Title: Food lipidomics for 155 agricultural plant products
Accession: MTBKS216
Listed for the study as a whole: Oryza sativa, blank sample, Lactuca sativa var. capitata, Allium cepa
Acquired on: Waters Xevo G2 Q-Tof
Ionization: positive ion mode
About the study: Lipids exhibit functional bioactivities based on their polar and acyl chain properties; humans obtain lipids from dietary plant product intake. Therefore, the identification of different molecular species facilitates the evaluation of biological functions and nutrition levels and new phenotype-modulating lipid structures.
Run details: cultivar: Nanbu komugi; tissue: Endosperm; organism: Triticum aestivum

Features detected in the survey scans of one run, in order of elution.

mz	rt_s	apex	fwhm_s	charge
183.104	573	5.9e2	8	-
193.144	574	8.8e2	50	-
197.154	574	7.5e2	6	-
195.124	574	7.2e2	8	-
708.661	574	6.6e2	7	-
722.661	574	6.5e2	8	-
384.377	574	1.2e3	8	-
444.397	574	8.2e2	2	-
399.352	574	7.8e2	19	-
255.162	574	6.4e2	14	-
706.644	575	1.5e3	9	1
103.117	575	1.0e3	5	-
858.751	575	6.8e2	6	-
371.327	575	6.2e2	8	-
201.111	576	9.1e2	6	-
900.795	576	8.2e2	4	-
229.144	576	7.4e2	8	-
101.061	577	6.3e2	15	-
227.129	578	1.1e3	7	-
994.894	578	1.1e3	6	-
948.866	579	1.1e3	8	-
918.851	580	1.3e3	11	-
420.321	580	1.2e3	15	-
1020.924	580	8.6e2	9	1
179.108	580	7.4e2	11	-
896.770	581	1.5e3	9	1
427.380	581	1.5e3	47	-
875.780	581	1.5e3	5	-
905.732	581	1.3e3	7	-
934.838	581	1.1e3	16	-
164.960	581	7.8e2	12	-
901.780	581	7.8e2	8	-
876.806	583	1.5e3	11	-
682.648	583	1.4e3	11	-
874.773	583	1.1e3	10	-
903.833	583	9.3e2	11	-
875.805	583	7.1e2	10	-
677.622	583	7.0e2	11	-
946.878	584	1.8e3	8	1
974.870	584	9.4e2	12	1
1000.903	584	6.6e2	8	-
205.088	584	6.1e2	13	-
722.674	584	6.1e2	8	-
420.325	586	1.6e3	8	-
934.880	586	9.0e2	11	-
960.882	586	6.0e2	10	-
990.933	587	1.3e3	7	-
1047.939	587	6.5e2	9	-
155.108	587	6.2e2	64	-
227.123	588	8.9e2	5	-
998.925	589	8.3e2	6	-
848.773	589	6.7e2	9	-
959.876	591	1.6e3	6	-
229.151	591	6.0e2	8	-
998.890	591	1.6e3	12	-
994.877	591	8.7e2	4	-
977.792	591	7.5e2	9	1
204.124	591	6.1e2	3	-
962.834	592	1.1e3	7	-
183.102	592	1.1e3	13	-
193.142	592	9.7e2	14	-
933.874	592	7.3e2	4	-
251.186	593	1.8e3	116	-
213.111	593	6.6e2	20	-
898.775	594	1.0e3	5	-
848.793	594	8.8e2	4	-
371.315	594	8.4e2	19	-
919.839	595	1.4e3	4	-
195.125	595	1.3e3	7	-
309.220	595	6.8e2	10	-
399.351	596	1.2e3	12	-
1025.923	596	9.7e2	5	-
988.824	597	1.0e3	4	-
211.131	597	7.7e2	7	-
413.269	597	7.7e2	6	-
902.813	597	6.4e2	6	-
1004.810	597	9.0e2	6	-
444.410	597	8.0e2	8	-
187.099	597	6.1e2	7	-
1024.916	598	1.4e3	7	-
188.957	598	1.1e3	6	-
962.839	598	8.0e2	7	-
899.774	598	7.4e2	4	-
1003.808	598	7.0e2	8	-
211.096	598	6.6e2	5	-
1026.932	598	5.9e2	7	-
190.958	600	1.7e3	30	-
977.804	600	6.9e2	4	-
682.661	601	8.0e2	5	-
428.381	602	7.3e2	5	-
985.892	603	1.1e3	2	1
682.654	603	9.2e2	3	1
177.053	603	8.6e2	2	-
309.234	603	6.1e2	2	-
171.150	603	1.1e3	28	-
972.880	603	6.3e2	2	-
205.089	603	7.1e2	2	-
920.883	603	6.6e2	1	-
311.184	603	6.0e2	2	-
900.785	603	6.7e2	2	-
211.135	604	1.2e3	29	-
961.806	604	1.2e3	2	-
199.173	604	8.8e2	3	-
171.105	604	6.4e2	3	-
227.129	604	1.2e3	32	-
293.195	604	1.1e3	5	-
151.098	604	7.7e2	5	-
880.824	605	1.6e3	5	-
217.107	605	7.9e2	2	-
876.816	605	5.8e2	2	-
1177.029	605	5.9e2	4	1
984.861	605	5.9e2	2	-
207.156	605	9.9e2	3	-
102.091	605	8.1e2	3	-
205.082	605	8.0e2	3	-
985.877	605	6.2e2	5	-
898.788	606	8.2e2	6	-
195.127	606	9.1e2	3	-
1192.009	606	6.7e2	7	-
371.316	607	9.1e2	13	-
1177.004	607	7.6e2	6	-
947.866	607	6.3e2	7	-
1179.047	608	1.0e3	4	-
946.875	608	6.3e2	5	-
897.772	608	6.2e2	5	-
151.100	610	6.8e2	11	-
948.884	610	5.9e2	7	-
712.681	611	1.1e3	10	-
255.158	611	1.1e3	8	-
130.156	611	9.5e2	9	-
384.343	611	7.3e2	7	-
211.132	611	6.8e2	6	-
205.094	611	6.1e2	5	-
449.340	612	1.0e3	25	-
195.124	613	7.6e2	15	-
450.342	613	7.5e2	16	-
155.108	613	7.4e2	17	-
872.766	614	1.5e3	6	-
896.775	614	1.2e3	6	-
875.784	614	9.1e2	11	-
338.340	614	8.1e2	10	-
808.736	615	7.0e2	5	-
1012.897	615	6.0e2	6	-
447.351	615	5.9e2	5	-
964.837	616	1.0e3	10	-
935.860	616	6.7e2	8	-
151.096	617	8.3e2	16	-
898.762	617	7.0e2	13	-
937.838	617	7.0e2	7	-
938.822	617	6.6e2	8	-
1002.906	617	6.0e2	8	-
973.890	618	1.7e3	10	1
103.114	618	1.1e3	5	-
963.835	619	1.7e3	10	-
896.754	619	6.0e2	17	-
1026.926	620	7.6e2	7	-
1129.001	621	6.5e2	4	-
195.121	622	1.3e3	5	-
156.112	622	6.2e2	6	-
117.094	622	6.1e2	2	-
227.127	622	1.1e3	4	-
1025.918	622	9.5e2	7	-
1056.974	622	6.9e2	5	-
961.901	622	7.4e2	4	-
185.120	622	6.2e2	10	-
157.088	622	7.5e2	12	-
894.837	622	7.0e2	2	-
155.111	622	6.7e2	7	-
229.145	622	5.9e2	2	-
190.959	623	1.7e3	20	-
1075.954	623	7.3e2	1	-
229.201	623	6.1e2	4	-
171.100	623	1.3e3	3	-
225.116	623	7.7e2	3	-
997.895	623	6.9e2	2	-
209.119	623	5.9e2	5	-
1126.995	623	1.5e3	8	-
371.317	623	7.9e2	5	-
1057.987	623	6.0e2	8	-
920.864	623	1.5e3	5	1
169.088	624	1.3e3	9	-
428.388	624	7.1e2	1	-
836.781	624	6.6e2	2	-
972.901	624	6.9e2	2	-
227.130	624	1.1e3	9	-
211.095	624	8.8e2	2	-
399.347	625	1.4e3	9	-
1060.001	625	1.0e3	2	-
1153.006	625	1.0e3	5	1
183.103	625	9.0e2	3	-
997.894	625	8.7e2	2	-
444.401	625	7.9e2	7	-
258.129	625	9.6e2	3	-
114.094	625	6.0e2	10	-
672.665	626	9.7e2	4	-
1005.809	626	9.0e2	2	-
850.768	626	7.1e2	3	-
171.105	626	6.0e2	7	-
1012.903	627	1.0e3	4	-
848.755	627	6.2e2	3	-
205.087	628	9.5e2	12	-
428.382	628	9.2e2	9	-
151.104	628	7.8e2	2	-
413.261	628	6.2e2	6	-
989.846	629	1.7e3	7	1
1005.834	629	1.3e3	5	-
1026.935	629	1.2e3	5	-
904.815	629	7.1e2	4	-
229.145	629	6.3e2	4	-
876.794	629	1.2e3	5	-
952.835	629	9.7e2	2	-
193.145	630	9.3e2	8	-
167.107	630	7.8e2	8	-
171.150	631	1.0e3	18	-
1027.940	631	9.4e2	5	-
951.835	632	6.1e2	2	-
213.112	632	7.7e2	2	-
449.333	632	7.9e2	2	-
393.290	632	6.5e2	2	-
211.137	632	6.3e2	6	-
999.894	633	1.3e3	7	-
988.908	633	8.8e2	3	-
975.907	634	7.4e2	2	-
1014.922	634	6.9e2	3	-
850.774	634	6.3e2	2	-
899.782	634	6.0e2	2	-
898.791	634	5.9e2	8	-
876.800	634	5.9e2	2	-
1013.923	634	6.6e2	3	-
999.943	634	6.6e2	1	-
261.145	634	6.1e2	3	-
205.084	634	5.9e2	5	-
309.234	634	7.9e2	2	-
195.129	634	7.1e2	3	-
269.178	634	5.8e2	1	-
187.128	634	8.5e2	2	-
987.905	635	8.0e2	2	-
977.847	635	9.6e2	2	-
193.146	635	8.0e2	3	-
115.080	635	7.6e2	1	-
961.892	635	1.3e3	2	-
908.861	635	1.2e3	4	1
195.125	635	9.8e2	2	-
413.269	635	7.1e2	1	-
253.146	635	6.5e2	2	-
420.323	635	1.4e3	4	-
962.912	636	7.0e2	2	-
103.112	636	9.9e2	3	-
393.304	636	6.2e2	2	-
295.190	636	8.2e2	2	-
444.404	637	1.1e3	4	-
123.081	637	6.2e2	3	-
157.085	637	5.9e2	4	-
169.087	637	1.3e3	10	-
309.228	637	9.2e2	2	-
155.105	637	6.8e2	2	-
226.175	638	8.1e2	2	-
267.163	638	6.0e2	2	-
207.158	639	5.9e2	6	-
183.103	639	1.1e3	1	-
908.841	639	7.9e2	3	-
876.803	639	6.1e2	3	-
449.343	639	7.5e2	4	-
171.133	639	6.0e2	2	-
966.844	639	1.0e3	2	-
128.108	639	6.3e2	1	-
171.103	639	5.9e2	5	-
205.085	639	5.8e2	3	-
227.132	640	8.2e2	3	-
260.148	640	7.9e2	1	-
1011.909	640	1.6e3	2	-
190.960	640	1.5e3	7	-
1001.923	640	9.2e2	4	1
195.124	640	8.6e2	3	-
420.314	641	1.4e3	2	-
371.318	641	1.2e3	10	-
768.717	641	9.0e2	1	-
399.344	641	1.2e3	6	-
1007.833	641	7.0e2	2	-
1003.867	641	1.2e3	1	1
205.089	641	6.3e2	2	-
900.804	642	8.6e2	2	-
991.845	642	6.8e2	1	-
850.782	642	6.3e2	3	-
237.150	642	8.4e2	1	-
1002.942	642	7.4e2	2	-
155.109	642	7.0e2	2	-
167.035	642	6.9e2	2	-
151.099	642	1.0e3	5	-
1040.945	643	8.3e2	1	-
428.380	643	7.3e2	4	-
444.407	643	6.5e2	5	-
139.044	643	6.3e2	2	-
188.958	643	1.3e3	11	-
190.957	644	1.4e3	2	-
253.177	644	6.9e2	1	-
183.100	644	9.6e2	2	-
293.179	644	9.4e2	3	-
199.171	644	8.7e2	2	-
205.083	644	7.9e2	2	-
155.112	644	7.7e2	2	-
429.378	644	6.6e2	2	-
223.139	645	5.8e2	3	-
173.082	645	9.3e2	3	-
449.338	645	8.4e2	4	-
934.868	645	6.4e2	5	-
157.088	645	6.2e2	13	-
309.217	645	6.0e2	3	-
922.877	646	6.7e2	4	1
309.224	646	6.1e2	6	-
1001.921	646	1.5e3	8	-
963.905	646	1.2e3	5	-
211.134	646	6.7e2	7	-
229.145	646	6.4e2	4	-
413.262	646	6.3e2	4	-
450.330	646	6.0e2	5	-
251.183	647	1.6e3	4	-
1002.923	647	1.5e3	7	-
981.818	647	7.3e2	3	-
965.841	647	1.5e3	6	-
982.838	647	6.0e2	3	-
1013.919	648	7.1e2	5	1
190.959	648	1.6e3	20	-
195.132	648	7.5e2	5	-
111.090	648	6.9e2	4	-
166.952	648	6.0e2	3	-
1012.924	649	1.5e3	7	1
371.316	650	9.9e2	8	-
193.149	650	9.4e2	6	-
444.405	651	9.6e2	7	-
1028.935	651	7.0e2	5	-
1056.942	651	6.3e2	3	-
338.343	651	6.6e2	4	-
169.127	651	6.2e2	1	-
1014.937	652	6.6e2	2	-
399.348	652	1.3e3	10	-
1027.944	652	9.9e2	5	-
975.900	652	8.9e2	4	-
226.182	652	6.0e2	5	-
102.093	652	7.8e2	3	-
822.741	652	7.8e2	4	-
128.108	652	5.9e2	5	-
149.026	652	1.8e3	3	-
169.091	652	8.9e2	3	-
139.050	653	9.4e2	1	-
912.849	653	8.8e2	1	-
413.268	653	8.4e2	4	-
195.126	653	7.6e2	6	-
991.844	653	6.5e2	2	-
991.881	653	6.4e2	2	-
255.161	653	6.4e2	5	-
948.897	653	1.6e3	6	-
205.085	653	1.2e3	3	-
1001.927	653	6.1e2	2	-
338.349	653	6.6e2	2	-
399.344	654	1.8e3	1	-
253.181	654	7.4e2	4	-
428.380	654	6.9e2	4	-
950.921	654	5.9e2	1	-
171.149	654	1.3e3	11	-
974.898	654	9.7e2	3	-
167.035	654	9.2e2	2	-
183.103	654	1.0e3	9	-
199.169	654	7.4e2	4	-
948.880	655	1.7e3	3	-
244.191	655	6.3e2	2	-
188.959	655	1.3e3	3	-
949.898	655	8.4e2	2	-
449.338	655	1.0e3	7	-
450.351	655	8.4e2	2	-
169.087	656	9.2e2	4	-
399.347	656	1.4e3	2	-
193.147	656	1.2e3	6	-
338.338	656	9.7e2	4	-
187.130	656	6.7e2	2	-
823.746	657	8.7e2	2	-
1000.918	657	5.8e2	6	-
151.097	657	1.4e3	2	-
413.267	657	9.1e2	4	-
211.134	657	8.7e2	6	-
199.098	657	6.6e2	2	-
195.132	657	6.2e2	3	-
1033.868	657	6.2e2	5	-
444.405	658	1.0e3	2	-
125.108	658	6.9e2	2	-
1055.974	658	9.5e2	5	-
114.093	658	6.3e2	7	-
449.347	658	5.8e2	2	-
1053.947	658	1.4e3	6	-
1017.858	658	1.1e3	3	-
986.898	659	9.7e2	2	-
199.172	659	8.1e2	4	-
139.078	659	7.6e2	3	-
1054.950	660	1.4e3	6	-
155.113	660	6.8e2	3	-
428.384	660	7.6e2	4	-
872.785	660	6.7e2	4	-
253.150	661	6.3e2	4	-
167.035	661	5.8e2	5	-
449.345	662	1.0e3	3	-
